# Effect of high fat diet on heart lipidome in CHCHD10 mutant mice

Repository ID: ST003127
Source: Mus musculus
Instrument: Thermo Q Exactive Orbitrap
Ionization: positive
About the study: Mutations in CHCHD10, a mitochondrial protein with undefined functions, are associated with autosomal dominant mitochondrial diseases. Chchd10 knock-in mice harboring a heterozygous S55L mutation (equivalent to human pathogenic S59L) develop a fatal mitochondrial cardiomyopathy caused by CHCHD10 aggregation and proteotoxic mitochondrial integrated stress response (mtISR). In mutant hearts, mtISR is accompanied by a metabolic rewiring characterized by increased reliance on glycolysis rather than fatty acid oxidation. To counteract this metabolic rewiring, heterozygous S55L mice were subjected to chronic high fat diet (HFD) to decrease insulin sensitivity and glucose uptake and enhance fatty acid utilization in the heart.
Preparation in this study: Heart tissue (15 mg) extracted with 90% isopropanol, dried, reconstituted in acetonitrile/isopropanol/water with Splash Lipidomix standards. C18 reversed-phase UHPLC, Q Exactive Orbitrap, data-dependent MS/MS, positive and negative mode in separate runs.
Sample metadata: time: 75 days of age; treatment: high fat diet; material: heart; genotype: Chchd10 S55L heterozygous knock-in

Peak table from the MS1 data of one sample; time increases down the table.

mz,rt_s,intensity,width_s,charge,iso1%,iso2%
700.536,630,4.1e5,14,1,47,17
649.465,630,3.8e5,17,1,41,-
336.326,633,1.1e6,10,1,25,3
772.548,634,2.1e6,17,1,45,-
798.563,635,8.7e5,18,1,53,-
354.409,640,5.6e6,16,1,28,3
816.574,640,1.5e6,14,1,49,-
391.284,640,1.1e6,54,1,26,-
796.547,640,6.9e5,14,1,51,-
340.393,641,3.6e6,12,1,26,3
551.391,641,1.1e6,11,1,33,6
546.436,641,8.5e5,11,1,35,7
413.266,641,5.4e5,18,1,25,-
774.563,642,1.2e6,12,1,46,-
523.397,644,3.9e5,10,1,36,-
401.341,645,1.2e6,9,1,30,4
326.378,650,3.9e5,11,1,26,-
567.380,651,6.0e5,10,1,35,5
545.398,651,3.2e5,11,1,49,-
593.396,654,4.5e5,10,1,32,6
393.297,657,9.8e5,12,1,23,-
642.494,657,3.1e5,21,1,44,15
416.373,659,3.8e5,12,1,26,-
408.279,659,3.6e5,10,1,22,73
816.574,660,1.3e6,11,1,48,-
772.548,666,1.4e6,24,1,47,-
580.434,673,9.1e5,11,1,37,8
441.334,673,4.7e5,11,1,28,5
473.318,676,1.7e6,10,1,32,5
574.438,676,4.9e5,11,1,44,10
841.499,686,4.5e5,15,1,57,15
836.543,687,7.1e5,15,1,49,-
925.520,688,1.1e6,11,1,50,16
947.501,688,5.8e5,11,1,52,17
656.510,692,8.3e5,19,1,44,13
661.465,693,4.6e5,20,1,44,-
535.397,710,4.3e5,19,1,35,7
530.442,710,3.7e5,19,1,35,8
370.404,715,1.3e6,20,1,27,-
812.543,716,5.8e5,11,1,51,16
